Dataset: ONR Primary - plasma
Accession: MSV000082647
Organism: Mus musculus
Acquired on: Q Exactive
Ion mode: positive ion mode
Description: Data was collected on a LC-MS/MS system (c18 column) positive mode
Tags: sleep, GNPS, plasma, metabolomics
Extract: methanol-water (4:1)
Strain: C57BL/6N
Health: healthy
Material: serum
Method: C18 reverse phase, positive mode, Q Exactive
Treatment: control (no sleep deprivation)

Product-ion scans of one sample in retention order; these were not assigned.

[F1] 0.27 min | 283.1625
140.0681 559
166.0839 1000
283.1623 126

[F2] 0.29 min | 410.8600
62.9821 69
80.9481 557
82.9452 168
120.0034 233
134.0192 47
135.0027 137
144.9873 43
164.0298 50
164.9306 77
166.0840 42
169.9859 1000
171.9821 50
176.0279 56
176.0421 327
177.0246 728
177.0605 442
191.0404 52
191.0763 68
219.0828 83
233.0507 57
233.0875 52
234.9822 337
235.0564 48
236.0415 53
377.2272 41

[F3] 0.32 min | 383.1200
80.9481 140
132.9870 57
140.0683 254
164.9301 70
169.9860 88
191.0397 62
194.0222 102
203.0527 1000
214.0063 57
236.9986 122

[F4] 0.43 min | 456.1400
106.9959 34
221.2166 30
287.2227 35
288.0880 37
311.0666 193
327.0985 75
357.0726 292
438.1345 69
456.1409 1000

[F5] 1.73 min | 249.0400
84.9597 410
102.9706 55
114.9846 40
130.9795 74
144.9843 43
144.9952 232
146.9742 88
163.0056 265
174.9010 259
192.9109 241
203.0367 72
203.9386 82
210.9232 46
218.9778 41
220.9059 77
221.0474 1000
224.9286 70
226.9237 196
226.9548 82
244.0635 81

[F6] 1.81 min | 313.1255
84.9597 109
174.9002 75
192.9108 68
248.9006 128
266.9103 63
272.8672 222
290.8777 73
300.1275 59
313.1252 1000

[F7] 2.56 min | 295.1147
70.9585 58
72.9377 61
84.9599 79
119.1133 64
231.0313 1000
254.0480 353
295.1134 700

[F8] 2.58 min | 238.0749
59.0496 395
134.9038 83
156.0333 80
197.0472 193
206.1175 181
214.9155 43
215.0105 41
215.0591 1000
233.0697 255
238.0753 220

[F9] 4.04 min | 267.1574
53.9607 26
54.9446 28
56.9652 30
57.0703 44
67.0547 47
73.9050 35
81.0701 79
93.0698 56
95.0858 63
99.0442 59
107.0490 31
107.0860 66
119.0859 45
121.1012 57
133.1017 43
138.9369 39
145.1013 41
147.1170 39
153.0919 46
189.1288 33
203.0231 43
217.1213 40
248.2004 38
255.7984 41
267.1571 1000

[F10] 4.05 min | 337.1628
56.0745 53
62.9330 49
63.0140 48
114.0915 56
201.0429 79
211.0268 58
227.0224 92
232.9273 117
255.0168 343
273.0284 839
296.0441 74
304.1916 244
337.1614 1000

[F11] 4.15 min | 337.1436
237.0799 66
255.0903 322
273.1007 1000
274.1042 59
278.1066 54
291.1111 825
296.1167 276
314.1283 117

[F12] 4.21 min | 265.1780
51.9764 15
64.9134 16
67.0545 18
81.0699 36
95.0860 18
105.0700 26
107.0854 41
109.0650 25
121.1010 21
123.0804 24
133.1020 22
149.0972 28
187.1496 23
207.1366 34
225.2359 20
232.1698 26
246.1860 27
247.1674 23
265.1773 1000

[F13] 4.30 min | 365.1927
89.9138 57
137.8796 58
150.8796 55
281.1036 51
282.1376 308
283.1456 60
300.1479 1000
301.1504 291
318.1581 227
319.1619 72
323.1645 209
324.1663 73
365.1920 410

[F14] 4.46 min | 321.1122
182.9965 188
201.0070 403
219.0179 50
239.0603 47
257.0695 1000
257.1060 114
258.0725 42
275.0805 521
280.0856 280
298.0972 95
304.2270 87

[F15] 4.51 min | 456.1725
80.9482 67
89.0799 61
229.0756 299
243.7722 65
251.0940 103
252.0923 68
267.0901 77
267.8847 68
269.1059 398
274.2166 74
292.1228 78
302.7147 58
308.9853 61
315.1627 336
333.1728 1000
335.1905 86
351.1842 745
352.1902 89
369.1938 116
374.2013 227
379.2078 61
420.2757 95

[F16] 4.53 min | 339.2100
107.0854 92
246.8810 81
339.2139 1000

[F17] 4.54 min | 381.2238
65.0608 43
195.1323 54
314.9741 60
381.2257 1000

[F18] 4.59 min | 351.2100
64.0054 29
66.0253 27
89.0494 30
225.0795 34
326.8539 35
331.9246 34
333.2046 46
351.2138 1000

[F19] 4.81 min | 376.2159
285.1370 47
317.1787 447
329.1270 49
335.1891 1000
353.1987 92
358.2049 252

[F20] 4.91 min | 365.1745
126.0527 180
227.0961 54
240.2319 86
262.2145 155
265.1118 95
283.1216 383
301.1319 1000
302.1361 66
306.1380 45
307.2715 185
315.1476 52
319.1427 870
320.1470 45
324.1484 279
342.1575 185

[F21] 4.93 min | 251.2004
57.0704 79
67.0546 126
71.0858 115
81.0700 186
83.0856 82
85.0649 113
93.0701 81
95.0856 422
97.0649 113
99.0806 92
107.0854 103
109.1013 290
111.0804 81
113.0963 151
119.0857 218
121.1013 212
133.1009 144
135.1169 185
137.0963 417
155.1068 445
173.1325 104
175.1478 261
189.1637 80
191.1425 237
191.1793 109
215.1798 158
233.1900 488
251.1989 1000

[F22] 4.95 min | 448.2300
68.9086 41
73.0283 46
83.0490 47
105.0701 214
119.0493 785
121.0568 60
121.0642 392
137.0593 58
170.1959 48
283.1161 92
302.2475 1000
337.0214 86
370.1938 112
393.0832 162

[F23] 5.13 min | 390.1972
105.0699 214
106.0732 147
107.0765 23
390.1968 1000

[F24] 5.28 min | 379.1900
67.0547 43
82.0650 55
150.1077 43
171.2039 44
262.2527 563
263.2568 172
273.2524 43
279.1254 79
297.1364 397
315.1474 1000
316.1501 58
319.3826 42
320.1545 46
333.1582 803
338.1621 253
356.1738 197

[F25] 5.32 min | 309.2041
55.0547 39
67.0547 73
71.0494 52
71.0859 50
81.0702 81
83.0858 57
88.9523 38
93.0697 85
95.0854 112
99.0436 62
99.0801 54
109.0649 61
109.1011 79
119.0847 63
121.1013 72
143.1251 43
166.9208 51
193.1225 53
229.8628 46
249.2318 92
273.1862 69
291.1958 77
293.2118 56
309.2042 1000

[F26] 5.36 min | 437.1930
50.9762 8
180.8873 10
205.8468 10
243.2536 10
282.1234 9
366.0626 12
386.2685 22
418.2947 144
419.2976 73
437.1933 1000

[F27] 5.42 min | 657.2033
498.1491 60
557.1638 341
558.1671 66
616.1773 1000
617.1804 200

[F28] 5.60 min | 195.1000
71.9522 105
72.9374 165
90.9477 43
95.0492 126
113.9637 1000
131.9742 331
135.0439 54
154.9902 220
167.0703 132

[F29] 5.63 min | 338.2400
81.0698 45
83.0853 35
84.9595 66
95.0856 44
101.9128 36
121.1011 47
152.1313 38
176.0882 36
183.0385 37
232.9279 47
241.1107 43
297.1386 65
305.2218 60
338.2372 1000

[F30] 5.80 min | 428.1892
56.9655 86
95.0857 46
129.0550 77
136.9216 220
154.9321 475
172.9427 635
190.9535 240
195.9584 164
323.1195 492
341.1306 1000
342.1336 65
346.1368 169
364.1466 271
